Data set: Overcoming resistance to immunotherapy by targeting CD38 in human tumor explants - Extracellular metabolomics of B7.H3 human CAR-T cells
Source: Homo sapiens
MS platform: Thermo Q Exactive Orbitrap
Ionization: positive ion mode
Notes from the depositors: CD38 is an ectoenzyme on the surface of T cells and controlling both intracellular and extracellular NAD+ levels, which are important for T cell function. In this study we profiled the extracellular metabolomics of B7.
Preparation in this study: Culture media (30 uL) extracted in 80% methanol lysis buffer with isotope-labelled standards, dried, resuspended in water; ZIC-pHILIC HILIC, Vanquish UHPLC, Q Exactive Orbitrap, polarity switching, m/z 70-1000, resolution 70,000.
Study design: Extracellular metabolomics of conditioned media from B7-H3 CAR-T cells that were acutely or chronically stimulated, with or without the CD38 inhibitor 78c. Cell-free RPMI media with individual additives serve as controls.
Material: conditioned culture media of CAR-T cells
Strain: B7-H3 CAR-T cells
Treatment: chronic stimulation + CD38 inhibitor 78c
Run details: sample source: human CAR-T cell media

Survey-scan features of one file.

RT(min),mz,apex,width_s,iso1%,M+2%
10.24,172.072,6.6e5,13,-,-
10.24,148.071,6.0e5,12,-,-
10.24,166.058,3.8e5,14,-,-
10.26,188.053,2.0e6,17,-,-
10.26,275.135,1.9e6,10,12,-
10.26,112.051,6.8e5,16,-,-
10.26,292.027,6.7e5,16,-,-
10.26,339.121,5.8e5,12,-,-
10.26,89.071,5.6e5,82,-,-
10.26,190.082,5.4e5,12,-,-
10.26,160.108,5.4e5,20,-,-
10.26,186.087,4.3e5,19,-,-
10.26,348.022,4.0e5,20,-,-
10.26,281.098,3.7e5,9,-,-
10.26,303.177,3.4e5,9,-,-
10.28,270.045,2.9e6,18,-,-
10.28,263.135,2.5e6,10,11,-
10.28,298.101,2.1e6,9,12,-
10.28,302.098,1.8e6,16,-,-
10.28,365.105,1.5e6,25,-,-
10.28,255.047,1.1e6,12,-,-
10.28,228.196,9.2e5,148,-,-
10.28,167.068,7.9e5,20,-,-
10.28,383.084,7.5e5,10,-,-
10.28,361.102,6.7e5,9,-,-
10.28,277.029,6.1e5,10,-,-
10.28,190.119,3.6e5,20,-,-
10.28,199.072,3.4e5,23,-,-
10.30,175.083,1.1e6,12,-,-
10.30,269.048,7.7e5,18,-,-
10.30,314.075,6.8e5,10,-,-
10.30,192.068,6.4e5,18,-,-
10.30,247.129,4.4e5,12,-,-
10.30,279.155,4.4e5,22,-,-
10.30,343.161,3.6e5,7,-,-
10.30,146.027,3.3e5,16,-,-
10.32,130.159,1.7e6,142,-,-
10.32,244.048,5.6e5,17,-,-
10.32,166.129,4.5e5,12,-,-
10.32,304.187,3.7e5,9,-,-
10.34,364.122,1.0e6,13,16,-
10.34,176.056,7.7e5,13,-,-
10.34,166.013,3.7e5,10,-,-
10.36,205.082,3.1e6,12,9,-
10.36,245.113,4.8e5,15,-,-
10.38,248.124,1.5e6,22,14,-
10.38,262.038,1.5e6,14,13,-
10.38,320.109,7.9e5,12,-,-
10.38,166.127,3.8e5,12,-,-
10.38,166.087,3.8e5,9,-,-
10.38,206.114,3.3e5,18,-,-
10.39,298.053,2.8e6,15,7,-
10.39,360.150,1.3e6,22,18,-
10.39,332.109,5.9e5,15,-,-
10.39,320.034,5.3e5,17,-,-
10.39,294.130,4.4e5,27,-,-
10.39,316.125,3.8e5,14,-,-
10.41,342.139,1.2e6,14,14,-
10.41,170.056,5.3e5,10,-,-
10.41,284.197,4.5e5,30,-,-
10.41,188.067,4.0e5,12,-,-
10.43,303.082,8.6e5,12,-,-
10.45,191.066,1.3e6,17,-,-
10.45,290.123,5.2e5,39,-,-
10.45,255.009,5.1e5,13,-,-
10.45,254.087,3.5e5,9,-,-
10.47,215.114,5.2e5,13,-,-
10.47,236.077,4.9e5,12,-,-
10.47,257.077,4.6e5,10,-,-
10.49,338.119,1.1e6,21,-,-
10.49,317.145,1.0e6,15,-,-
10.49,149.023,8.9e5,148,-,-
10.49,289.151,4.3e5,12,-,-
10.49,212.056,4.2e5,18,-,-
10.49,258.061,4.1e5,10,-,-
10.49,307.161,3.8e5,17,-,-
10.49,217.082,3.7e5,65,-,-
10.49,318.129,3.7e5,16,-,-
10.51,275.087,3.4e6,14,12,-
10.51,114.091,3.4e6,21,-,-
10.51,155.082,3.1e6,16,9,-
10.51,231.098,2.3e6,13,10,-
10.51,300.645,1.7e6,105,-,-
10.51,284.995,1.0e6,12,-,-
10.51,210.061,8.4e5,16,-,-
10.51,164.067,8.3e5,75,-,-
10.51,152.047,8.0e5,126,-,-
10.51,172.108,7.8e5,16,-,-
10.51,158.154,6.1e5,146,-,-
10.51,74.024,5.5e5,6,-,-
10.51,173.056,4.7e5,15,-,-
10.51,149.071,4.0e5,148,-,-
10.51,152.071,3.7e5,35,-,-
10.51,256.093,3.6e5,14,-,-
10.51,292.114,3.3e5,17,-,-
10.51,76.076,3.3e5,22,-,-
10.51,228.061,3.2e5,9,-,-
10.53,172.133,2.2e6,139,-,-
10.53,282.145,4.8e5,10,-,-
10.53,156.066,4.7e5,120,-,-
10.53,407.189,3.6e5,77,-,-
10.55,74.097,9.2e5,102,-,-
10.55,525.020,4.2e5,7,-,-
10.57,278.987,2.9e6,9,8,13
10.57,120.011,1.5e6,9,-,-
10.57,88.076,1.1e6,77,-,-
10.57,481.055,7.3e5,7,-,-
10.57,261.155,4.9e5,7,-,-
10.57,304.027,3.7e5,9,-,-
10.57,271.027,3.5e5,9,-,-
10.57,257.124,3.3e5,12,-,-
10.59,151.984,1.9e6,10,-,-
10.59,309.129,1.7e6,13,16,-
10.59,122.027,1.2e6,24,-,-
10.59,74.024,9.3e5,7,-,-
10.59,195.026,8.6e5,10,-,-
10.59,285.021,8.1e5,10,-,-
10.59,251.041,5.8e5,10,-,-
10.59,153.999,5.8e5,9,-,-
10.59,202.180,5.6e5,145,-,-
10.59,245.022,5.3e5,10,-,-
10.59,177.999,4.8e5,14,-,-
10.59,428.084,4.4e5,8,-,-
10.59,248.042,3.2e5,10,-,-
10.61,318.202,1.2e6,9,-,-
10.61,319.161,1.1e6,10,14,-
10.61,327.140,3.4e5,17,-,-
10.61,224.004,3.4e5,10,-,-
10.63,296.098,2.5e6,13,11,-
10.63,196.010,3.5e5,10,-,-
10.64,278.087,2.4e6,14,17,-
10.64,293.098,2.0e6,9,13,-
10.64,331.125,6.9e5,9,-,-
10.64,337.088,5.8e5,44,-,-
10.64,127.050,5.7e5,20,-,-
10.64,206.066,4.8e5,8,-,-
10.64,351.103,4.0e5,8,-,-
10.64,291.082,3.5e5,8,-,-
10.66,262.103,1.7e6,12,10,-
10.66,192.050,1.1e6,7,-,-
10.66,144.982,9.3e5,80,-,-
10.66,164.056,4.2e5,7,-,-
10.68,656.885,8.2e5,7,-,-
10.68,207.061,7.4e5,19,-,-
10.68,203.007,5.7e5,22,-,-
10.68,276.155,5.6e5,14,-,-
10.68,201.051,5.3e5,10,-,-
10.72,112.039,6.3e5,12,-,-
10.72,403.084,3.4e5,14,-,-
10.74,336.894,2.4e6,10,5,-
10.74,98.984,1.1e6,9,-,-
10.74,256.928,1.0e6,12,-,-
10.74,414.884,1.0e6,12,15,11
10.74,140.011,4.7e5,9,-,-
10.74,620.800,3.2e5,12,-,-
10.76,400.901,1.4e6,10,-,-
10.76,433.887,9.4e5,10,-,-
10.76,357.934,6.2e5,13,-,-
10.76,540.835,4.2e5,17,-,-
10.76,148.043,3.4e5,25,-,-
10.78,174.040,5.3e5,16,-,-
10.82,438.843,2.0e6,16,-,-
10.82,143.045,1.6e6,12,-,-
10.82,176.962,8.3e5,25,-,-
10.82,145.061,5.9e5,10,-,-
10.84,313.052,1.7e6,16,13,11
10.84,244.045,9.0e5,19,11,-
10.84,335.074,5.3e5,10,-,-
10.84,460.825,3.5e5,17,-,-
10.84,358.876,3.5e5,22,-,-
10.88,280.066,1.1e6,12,10,-
10.88,223.075,9.2e5,10,-,-
10.88,150.055,3.3e5,14,-,-
10.90,339.103,1.8e6,15,11,-
10.90,365.083,1.4e6,10,-,-
10.92,347.072,2.2e6,12,13,-
10.92,239.139,1.7e6,246,-,-
10.92,230.114,4.4e5,20,-,-
10.92,319.077,3.8e5,12,-,-
10.92,495.220,3.5e5,13,-,-
10.93,279.082,9.6e5,9,-,-
10.93,198.097,4.0e5,12,-,-
10.95,203.053,9.4e5,8,-,-
10.95,194.085,8.0e5,29,-,-
10.95,142.948,6.3e5,25,-,-
10.95,248.113,5.7e5,10,-,-
10.95,295.150,4.6e5,15,-,-
10.95,157.080,4.5e5,10,-,-
10.95,247.093,4.3e5,12,-,-
10.95,293.145,3.9e5,13,-,-
10.95,369.054,3.3e5,8,-,-
10.95,273.072,3.3e5,14,-,-
10.97,184.108,1.4e6,66,9,-
10.97,245.077,7.5e5,9,-,-
10.97,263.124,7.4e5,15,-,-
10.97,291.082,3.5e5,10,-,-
10.97,380.858,3.4e5,14,-,-
10.97,346.088,3.2e5,8,-,-
10.99,471.219,2.1e6,14,23,-
10.99,340.087,1.9e6,8,14,-
